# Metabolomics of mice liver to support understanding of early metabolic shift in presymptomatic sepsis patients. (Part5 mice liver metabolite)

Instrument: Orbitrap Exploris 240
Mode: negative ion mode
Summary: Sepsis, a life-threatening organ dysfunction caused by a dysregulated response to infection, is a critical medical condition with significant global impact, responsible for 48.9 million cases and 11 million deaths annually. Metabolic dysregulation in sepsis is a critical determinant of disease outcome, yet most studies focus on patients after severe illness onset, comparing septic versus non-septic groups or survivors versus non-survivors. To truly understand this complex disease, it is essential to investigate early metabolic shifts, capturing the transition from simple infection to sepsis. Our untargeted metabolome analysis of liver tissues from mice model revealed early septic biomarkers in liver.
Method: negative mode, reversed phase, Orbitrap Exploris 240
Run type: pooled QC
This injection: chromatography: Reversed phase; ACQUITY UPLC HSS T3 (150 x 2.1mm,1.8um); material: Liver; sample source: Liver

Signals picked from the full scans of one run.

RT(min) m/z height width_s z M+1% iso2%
7.29 224.027 2.1e5 3 - - -
7.29 225.025 1.4e5 3 - - -
7.29 125.097 1.4e5 3 - - -
7.29 329.927 1.1e5 3 - - -
7.29 242.038 8.6e4 3 - - -
7.29 209.079 8.1e4 3 - - -
7.29 287.023 7.7e4 3 - - -
7.29 299.096 7.1e4 3 - - -
7.29 332.020 6.9e4 3 - - -
7.29 287.044 6.6e4 3 - - -
7.29 328.026 6.4e4 3 - - -
7.29 243.036 6.0e4 3 - - -
7.29 225.008 5.7e4 3 - - -
7.29 276.994 5.3e4 2 - - -
7.29 429.251 5.0e4 8 1 25 -
7.30 102.934 5.1e4 7 - - -
7.31 155.071 5.7e4 3 - - -
7.32 255.070 6.5e4 3 - - -
7.32 338.023 4.2e4 3 - - -
7.33 271.166 9.6e4 3 - - -
7.33 348.051 8.5e4 3 - - -
7.33 402.261 5.1e4 4 - - -
7.34 717.394 5.9e4 3 - - -
7.35 734.410 8.9e4 3 1 41 -
7.35 145.087 8.3e4 3 - - -
7.35 303.145 7.8e4 3 - - -
7.35 616.336 5.4e4 3 - - -
7.38 299.026 1.9e5 3 1 20 19
7.39 102.949 3.0e5 9 - - -
7.39 524.165 1.1e5 3 - - -
7.39 371.255 9.4e4 3 - - -
7.39 357.196 9.0e4 3 - - -
7.39 199.098 4.2e4 11 - - -
7.39 259.119 3.9e4 4 - - -
7.40 255.062 8.6e4 3 - - -
7.40 242.038 5.0e4 4 - - -
7.41 625.430 2.6e5 3 1 39 -
7.41 671.436 1.8e5 3 1 43 -
7.41 224.027 1.7e5 3 - - -
7.41 385.961 1.5e5 3 1 21 -
7.41 225.025 1.2e5 3 - - -
7.41 241.073 9.5e4 3 - - -
7.41 434.233 9.5e4 3 - - -
7.41 739.423 7.5e4 3 - - -
7.41 661.407 7.5e4 3 - - -
7.41 388.228 5.4e4 3 - - -
7.41 225.008 5.0e4 3 - - -
7.41 271.119 4.0e4 4 - - -
7.42 102.934 4.7e4 5 - - -
7.43 599.274 2.9e5 3 1 32 -
7.43 521.258 2.2e5 3 - - -
7.43 548.276 1.9e5 3 1 28 -
7.43 523.254 7.8e4 3 - - -
7.43 210.077 7.2e4 3 - - -
7.44 251.129 5.9e4 2 - - -
7.44 213.113 4.3e4 3 - - -
7.44 813.455 3.9e4 3 - - -
7.45 243.171 5.7e4 3 - - -
7.45 313.112 4.1e4 4 - - -
7.48 416.277 1.7e5 3 - - -
7.48 370.271 1.0e5 3 - - -
7.48 102.934 4.5e4 5 - - -
7.48 403.197 4.4e4 4 - - -
7.50 165.979 2.0e5 3 - - -
7.50 159.103 6.5e4 3 - - -
7.51 168.103 7.2e4 3 - - -
7.52 512.269 5.4e4 3 - - -
7.52 285.182 4.4e4 3 - - -
7.53 269.085 6.2e4 3 - - -
7.54 102.949 2.9e5 7 - - -
7.54 185.118 1.2e5 3 - - -
7.55 294.066 7.7e4 5 - - -
7.55 188.951 7.2e4 3 - - -
7.55 190.949 4.1e4 3 - - -
7.58 417.213 9.5e4 3 - - -
7.59 250.976 2.1e5 3 - - -
7.59 134.987 1.1e5 3 - - -
7.59 287.150 7.0e4 3 - - -
7.59 102.933 4.6e4 6 - - -
7.60 345.155 1.2e5 3 - - -
7.60 152.035 7.5e4 3 - - -
7.61 159.103 5.6e4 3 - - -
7.63 225.113 8.4e4 3 - - -
7.63 251.096 6.1e4 3 - - -
7.64 221.082 9.9e4 3 - - -
7.64 399.977 5.2e4 4 - - -
7.65 102.934 5.9e4 9 - - -
7.65 239.129 5.4e4 4 - - -
7.67 325.166 4.0e4 4 - - -
7.68 413.191 5.4e4 5 - - -
7.69 431.229 2.3e5 3 1 26 -
7.69 133.906 4.6e4 7 - - -
7.70 329.085 1.3e5 3 - - -
7.70 415.234 6.5e4 3 - - -
7.71 283.101 6.1e4 3 - - -
7.72 173.118 1.2e5 3 - - -
7.72 433.104 5.3e4 3 - - -
7.73 298.047 2.2e5 3 - - -
7.73 199.134 2.0e5 3 - - -
7.73 387.099 1.5e5 3 - - -
7.73 299.044 1.4e5 3 - - -
7.73 315.058 1.4e5 3 - - -
7.73 429.051 7.9e4 3 - - -
7.73 405.943 7.2e4 5 - - -
7.73 411.980 5.4e4 3 - - -
7.73 189.940 3.9e4 39 - - -
7.74 249.113 1.7e5 5 - - -
7.74 281.027 1.6e5 3 - - -
7.74 223.028 1.2e5 3 - - -
7.74 227.129 9.5e4 3 - - -
7.74 329.233 5.9e4 5 - - -
7.74 440.042 4.8e4 4 - - -
7.74 295.155 4.4e4 3 - - -
7.75 470.838 8.0e4 56 - - -
7.75 294.184 4.9e4 3 - - -
7.75 302.215 4.7e4 3 - - -
7.76 426.968 1.2e5 3 - - -
7.76 348.220 8.3e4 3 - - -
7.76 416.207 8.0e4 3 - - -
7.76 272.187 5.3e4 3 - - -
7.76 327.164 4.6e4 5 - - -
7.77 102.934 6.1e4 4 - - -
7.77 442.167 5.2e4 28 - - -
7.79 253.145 1.4e5 3 - - -
7.80 459.981 1.7e5 3 - - -
7.80 542.822 8.2e4 80 - - -
7.80 211.134 7.0e4 7 - - -
7.81 316.948 1.1e5 78 - - -
7.81 193.087 9.0e4 3 - - -
7.81 301.166 4.9e4 7 - - -
7.83 451.970 2.2e5 3 - - -
7.83 371.958 1.6e5 3 - - -
7.83 363.925 1.5e5 3 - - -
7.83 355.029 1.4e5 3 - - -
7.83 427.989 1.4e5 2 - - -
7.83 370.003 1.3e5 3 - - -
7.83 365.921 1.3e5 3 - - -
7.83 447.981 1.2e5 2 - - -
7.83 484.915 1.0e5 3 - - -
7.83 400.973 9.0e4 3 - - -
7.83 377.947 9.0e4 3 - - -
7.83 239.060 8.1e4 3 - - -
7.83 338.984 7.2e4 3 - - -
7.85 133.907 7.8e4 14 - - -
7.85 102.934 6.0e4 5 - - -
7.85 174.926 3.9e4 37 - - -
7.86 229.144 1.5e5 5 - - -
7.86 315.229 8.0e4 2 - - -
7.86 294.954 5.4e4 64 - - -
7.86 452.923 4.9e4 57 - - -
7.86 152.978 4.5e4 27 - - -
7.87 476.777 1.9e5 79 1 15 -
7.88 386.859 4.2e4 22 - - -
7.89 315.182 1.2e5 3 - - -
7.89 435.206 6.6e4 3 - - -
7.89 523.774 5.1e4 23 - - -
7.89 426.829 4.5e4 24 - - -
7.89 324.908 4.4e4 54 - - -
7.89 530.792 4.4e4 41 - - -
7.89 514.285 4.4e4 3 - - -
7.91 420.251 1.0e5 3 - - -
7.91 437.241 7.0e4 3 - - -
7.91 619.767 5.0e4 22 - - -
7.91 556.765 4.8e4 27 - - -
7.92 459.981 9.2e4 3 - - -
7.92 610.810 5.3e4 62 - - -
7.94 622.761 5.9e4 74 - - -
7.95 676.797 7.5e4 26 - - -
7.95 257.919 4.8e4 26 - - -
7.95 318.872 4.6e4 31 - - -
7.95 463.890 4.1e4 9 - - -
7.95 93.909 4.1e4 10 - - -
7.96 223.901 8.6e4 16 - - -
7.96 102.934 6.1e4 7 - - -
7.96 297.925 4.2e4 49 - - -
7.97 428.070 2.1e5 3 - - -
7.97 438.098 1.9e5 3 - - -
7.97 407.169 1.3e5 3 - - -
7.97 239.067 1.1e5 4 - - -
7.97 418.041 1.0e5 3 - - -
7.97 223.134 8.9e4 3 - - -
7.97 430.066 7.7e4 3 - - -
7.97 236.105 7.2e4 3 - - -
7.97 211.134 5.6e4 3 - - -
7.97 309.173 3.9e4 33 - - -
7.98 316.875 7.9e4 78 - - -
7.98 271.893 7.5e4 63 - - -
7.98 219.951 6.8e4 27 - - -
7.98 180.067 6.0e4 3 - - -
7.98 544.819 4.1e4 74 - - -
7.99 540.822 2.3e5 76 - - -
7.99 435.206 1.2e5 3 - - -
7.99 571.321 5.8e4 3 - - -
7.99 539.296 4.6e4 3 - - -
7.99 766.695 4.0e4 8 - - -
8.00 608.809 1.3e5 76 - - -
8.01 195.139 9.7e4 3 - - -
8.03 331.249 2.5e5 3 - - -
8.03 463.967 6.1e4 5 - - -
8.03 214.051 5.0e4 3 - - -
